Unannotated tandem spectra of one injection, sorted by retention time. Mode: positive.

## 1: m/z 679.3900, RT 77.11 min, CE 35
661.486 1.00
422.377 0.62
517.707 0.38
451.739 0.36
525.495 0.26
349.021 0.19
365.904 0.16
397.089 0.16
469.331 0.15
516.318 0.15
351.367 0.13
496.488 0.12
660.514 0.12
373.312 0.10
631.080 0.10
440.167 0.09
635.074 0.08
497.453 0.08
635.758 0.07
606.130 0.05
363.320 0.05

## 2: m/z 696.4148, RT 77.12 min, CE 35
355.046 1.00
356.155 0.62
516.946 0.58
678.584 0.54
679.512 0.31
516.021 0.23
661.577 0.20
495.364 0.16
656.190 0.13
479.071 0.12
337.407 0.11
607.398 0.10
662.570 0.10
245.174 0.09
609.593 0.09
653.659 0.09
246.179 0.09
475.203 0.09
680.857 0.08
309.242 0.07
433.041 0.07
663.502 0.06
500.445 0.06
338.393 0.06
264.185 0.06
422.288 0.05
507.934 0.05
518.315 0.05
370.711 0.05
615.462 0.04

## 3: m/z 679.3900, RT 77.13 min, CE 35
660.323 1.00
496.529 0.68
459.704 0.59
636.987 0.56
450.211 0.55
422.301 0.54
478.419 0.50
468.413 0.45
670.609 0.37
495.870 0.34
479.555 0.32
661.365 0.30
595.890 0.25
593.842 0.25
642.747 0.22
347.082 0.22
367.317 0.19
508.199 0.18
294.975 0.15
513.348 0.14
423.054 0.13
362.810 0.13
669.962 0.13
451.267 0.11
537.725 0.09
517.006 0.08
618.543 0.08
643.722 0.07
641.825 0.06
598.326 0.06
236.042 0.06
522.527 0.06
499.030 0.05
473.446 0.05
364.109 0.04

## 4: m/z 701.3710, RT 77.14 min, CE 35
539.427 1.00
540.546 0.18

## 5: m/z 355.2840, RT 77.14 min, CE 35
337.249 1.00
263.214 1.00
245.211 0.32
265.264 0.22
281.054 0.20
247.207 0.06
313.706 0.06

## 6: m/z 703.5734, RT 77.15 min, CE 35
540.432 1.00
685.387 0.76
541.410 0.53
539.398 0.27
364.203 0.10
626.384 0.07
613.661 0.04

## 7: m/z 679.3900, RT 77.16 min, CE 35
661.456 1.00
349.202 0.72
440.275 0.70
496.480 0.48
629.276 0.48
468.705 0.45
662.923 0.44
590.627 0.42
450.367 0.39
621.731 0.37
348.402 0.35
478.286 0.35
579.834 0.34
469.493 0.27
669.932 0.26
497.402 0.23
378.166 0.23
662.186 0.22
606.368 0.14
255.046 0.14
654.026 0.14
559.531 0.14
425.374 0.12
595.901 0.10
660.693 0.10
370.166 0.09
577.188 0.09
351.128 0.06

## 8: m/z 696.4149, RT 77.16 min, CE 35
355.021 1.00
678.395 0.75
516.824 0.64
679.325 0.61
356.149 0.57
500.256 0.41
517.751 0.29
388.352 0.24
450.758 0.24
499.548 0.23
537.721 0.20
263.144 0.20
244.798 0.19
469.496 0.19
437.231 0.17
421.321 0.16
357.828 0.15
385.266 0.15
680.759 0.14
662.500 0.14
343.346 0.13
615.246 0.12
337.135 0.12
392.819 0.12
617.148 0.11
608.680 0.10
518.422 0.10
540.411 0.09
520.588 0.09
478.536 0.09
685.269 0.09
638.245 0.08
689.154 0.08
589.254 0.07
539.111 0.07
305.241 0.06

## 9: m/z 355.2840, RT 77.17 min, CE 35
337.271 1.00
263.186 0.96
245.281 0.35
265.276 0.26
281.124 0.20
247.259 0.07

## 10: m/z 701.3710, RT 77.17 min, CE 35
539.419 1.00
540.504 0.17

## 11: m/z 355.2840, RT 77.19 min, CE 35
337.243 1.00
263.129 0.99
245.221 0.34
265.283 0.26
281.088 0.19
247.309 0.07

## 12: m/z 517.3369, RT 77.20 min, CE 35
499.405 1.00
360.326 0.18
355.344 0.17
373.219 0.15
481.214 0.14
507.904 0.05
407.314 0.05
337.207 0.05

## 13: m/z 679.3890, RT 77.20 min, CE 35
421.786 1.00
596.474 0.87
495.780 0.86
531.091 0.80
446.410 0.62
450.499 0.57
567.349 0.55
590.473 0.54
526.435 0.47
254.142 0.24
624.552 0.21

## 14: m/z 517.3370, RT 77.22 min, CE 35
499.368 1.00
355.326 0.28
373.217 0.26
360.310 0.15
481.367 0.13
435.905 0.12
407.226 0.05
451.477 0.04

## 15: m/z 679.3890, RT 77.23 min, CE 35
497.035 1.00
621.461 0.66
424.219 0.64
644.185 0.62
661.919 0.57
637.407 0.48
367.405 0.45
414.964 0.35
471.366 0.34
662.817 0.34
671.721 0.30
257.200 0.27
440.725 0.25
469.201 0.25
248.941 0.24
643.146 0.24
454.472 0.20
538.983 0.18
363.218 0.17
535.190 0.17
297.093 0.13
538.349 0.12
343.047 0.11

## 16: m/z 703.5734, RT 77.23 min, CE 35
687.571 1.00
686.563 0.99
624.584 0.27
543.434 0.14
245.266 0.12
541.457 0.11
542.530 0.09
333.146 0.09
436.329 0.08
355.342 0.07
564.584 0.07
607.195 0.05
499.247 0.05
627.353 0.05

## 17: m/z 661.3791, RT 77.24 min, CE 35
481.299 1.00
337.286 0.70
445.339 0.67
463.412 0.62
371.405 0.23
499.216 0.21
421.270 0.21
353.433 0.18
379.278 0.17
427.357 0.16
389.304 0.11
263.203 0.10
335.372 0.10
347.310 0.10
407.361 0.09
305.195 0.08
317.378 0.08
391.393 0.06
643.041 0.05
367.310 0.05
319.225 0.05
359.241 0.05
433.370 0.04
293.264 0.04
417.512 0.04
215.162 0.04

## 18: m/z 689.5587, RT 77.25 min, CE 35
671.452 1.00

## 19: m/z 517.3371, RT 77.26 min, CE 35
499.445 1.00
359.432 0.97
373.214 0.32
355.287 0.30
481.362 0.24
498.759 0.22
360.403 0.19
337.221 0.08
407.247 0.06
263.120 0.06
463.468 0.04

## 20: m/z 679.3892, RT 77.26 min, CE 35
662.200 1.00
624.533 0.58
631.215 0.46
351.202 0.46
575.405 0.45
353.248 0.41
661.402 0.38
470.450 0.34
517.378 0.31
496.511 0.28
372.130 0.23
670.655 0.19
436.470 0.16
468.319 0.16
497.490 0.15
251.107 0.10
350.331 0.10
529.644 0.09
651.284 0.07

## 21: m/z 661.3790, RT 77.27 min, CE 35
481.337 1.00
337.275 0.50
463.290 0.50
445.420 0.44
371.335 0.24
499.365 0.22
421.260 0.17
379.377 0.12
353.274 0.12
427.519 0.11
407.268 0.09
643.382 0.08
389.364 0.07
263.099 0.07
335.387 0.06
391.355 0.06
305.351 0.05
433.341 0.05
347.335 0.05

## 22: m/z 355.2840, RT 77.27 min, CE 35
264.153 1.00
338.348 0.83
263.164 0.40
337.276 0.37
282.139 0.27
246.231 0.27
245.206 0.22
266.285 0.21
281.219 0.14
265.291 0.08
165.176 0.07
164.095 0.05
299.010 0.05
248.206 0.05
300.167 0.04

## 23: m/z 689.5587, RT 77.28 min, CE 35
671.549 1.00
371.284 0.06

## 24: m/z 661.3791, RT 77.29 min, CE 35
481.362 1.00
445.325 0.66
337.391 0.59
463.362 0.57
499.336 0.21
371.236 0.16
421.281 0.16
407.334 0.15
353.355 0.15
427.410 0.14
389.372 0.12
379.386 0.11
643.362 0.11
391.315 0.09
335.317 0.07
263.217 0.06
329.300 0.06
433.418 0.06
347.341 0.06
365.402 0.05
317.329 0.04
403.328 0.04

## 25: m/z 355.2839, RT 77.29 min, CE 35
338.359 1.00
263.164 0.76
264.194 0.67
337.284 0.40
245.246 0.40
246.261 0.35
282.182 0.15
265.177 0.12
281.123 0.11
266.096 0.10
165.186 0.08
179.172 0.07
247.294 0.06
160.870 0.05
300.310 0.05
176.159 0.05
319.345 0.04
284.036 0.04
212.091 0.04
185.113 0.04

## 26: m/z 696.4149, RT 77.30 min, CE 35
617.392 1.00
618.048 0.36
536.570 0.36
359.356 0.30

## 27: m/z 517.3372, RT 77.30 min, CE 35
500.424 1.00
356.409 0.19
373.783 0.13
361.195 0.13
482.483 0.09
499.596 0.07
454.991 0.06
348.880 0.06
360.230 0.06
367.094 0.05
508.664 0.05
355.211 0.05
509.587 0.04

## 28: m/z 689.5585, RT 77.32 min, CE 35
671.461 1.00
612.236 0.05

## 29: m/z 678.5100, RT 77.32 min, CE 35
450.340 1.00
496.302 0.56
478.035 0.55
468.443 0.53
659.509 0.50
341.280 0.48
309.808 0.42
466.870 0.35
637.523 0.23
661.424 0.23
547.508 0.22
567.192 0.19
391.479 0.19
478.799 0.18
620.652 0.15
660.803 0.15
329.013 0.12
393.770 0.10
449.455 0.10
396.773 0.09
493.667 0.09
440.240 0.06
323.015 0.06
660.180 0.06

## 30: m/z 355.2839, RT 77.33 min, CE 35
264.208 1.00
338.285 0.93
263.287 0.50
246.273 0.36
282.198 0.25
245.254 0.17
281.075 0.17
266.226 0.14
247.979 0.10
300.118 0.06
134.973 0.06
319.137 0.05

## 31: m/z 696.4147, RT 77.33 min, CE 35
617.425 1.00
536.577 0.32
618.044 0.32
359.308 0.24

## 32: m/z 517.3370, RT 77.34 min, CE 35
500.308 1.00
359.261 0.30
482.327 0.23
373.388 0.21
374.288 0.17
464.332 0.16
495.984 0.13
446.511 0.11
426.470 0.10
360.310 0.09
384.284 0.09
286.837 0.07
184.029 0.06
463.168 0.06
469.460 0.05
309.816 0.05
314.770 0.05
501.219 0.05

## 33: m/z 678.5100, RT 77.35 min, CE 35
659.354 1.00
450.272 0.87
496.325 0.67
478.534 0.60
468.212 0.55
494.466 0.37
440.358 0.36
660.467 0.34
642.752 0.30
521.394 0.29
422.270 0.24
634.665 0.24
567.557 0.17
589.629 0.16
495.517 0.16
341.059 0.16
395.144 0.16
479.393 0.15
561.698 0.15
609.288 0.12
253.166 0.12
493.345 0.11
661.183 0.11
416.496 0.10
611.375 0.10
340.259 0.06
617.774 0.06
657.396 0.06
313.029 0.05
397.206 0.05
529.297 0.05
647.684 0.04

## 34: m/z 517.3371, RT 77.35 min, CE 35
500.333 1.00
482.518 0.47
356.162 0.25
374.133 0.16
422.250 0.12
464.354 0.08

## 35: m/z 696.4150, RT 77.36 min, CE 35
617.527 1.00
359.367 0.21
536.425 0.21
537.062 0.07

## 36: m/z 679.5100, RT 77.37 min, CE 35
450.348 1.00
496.587 0.55
423.390 0.33
661.246 0.32
422.462 0.31
469.436 0.29
468.685 0.24
304.981 0.22
497.325 0.19
512.600 0.18
662.551 0.16
603.727 0.15
495.510 0.14
523.609 0.14
478.276 0.12
660.385 0.11
342.407 0.10
652.584 0.10
670.283 0.10
646.438 0.08
529.617 0.08
479.259 0.07
605.510 0.07
642.570 0.07
491.517 0.06
619.308 0.06
561.485 0.06

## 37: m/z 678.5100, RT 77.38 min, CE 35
642.614 1.00
659.992 0.99
496.484 0.68
661.496 0.64
495.380 0.39
319.259 0.22
550.610 0.20
450.382 0.16

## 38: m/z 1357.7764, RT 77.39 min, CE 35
901.093 1.00
994.643 0.54

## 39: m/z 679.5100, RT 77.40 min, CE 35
450.524 1.00
660.708 0.77
422.353 0.58
661.425 0.50
598.328 0.43
496.114 0.39
478.444 0.39
657.403 0.35
635.466 0.35
435.427 0.17
468.300 0.17
559.530 0.17
457.391 0.14
364.304 0.11
393.468 0.11
569.226 0.09
463.409 0.09
521.306 0.08
469.569 0.07
496.937 0.07
436.198 0.07
466.705 0.06
224.119 0.04
341.405 0.04

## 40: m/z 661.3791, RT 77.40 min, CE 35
482.295 1.00
446.363 0.68
481.354 0.54
464.376 0.43
338.379 0.38
463.295 0.25
445.474 0.21
337.328 0.21
353.387 0.20
500.373 0.16
372.389 0.16
428.390 0.13
422.421 0.13
499.689 0.11
421.500 0.10
426.792 0.09
318.356 0.09
354.354 0.08
434.167 0.08
371.419 0.08
644.311 0.07
366.295 0.07
348.208 0.07
245.310 0.06
391.379 0.05
246.236 0.05
305.716 0.04
200.165 0.04
343.294 0.04

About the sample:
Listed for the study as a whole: food metagenome, blank sample
Instrument: LTQ-FT (Thermo Fisher Scientific)
Sample: organism: food metagenome; food: Bread
Project: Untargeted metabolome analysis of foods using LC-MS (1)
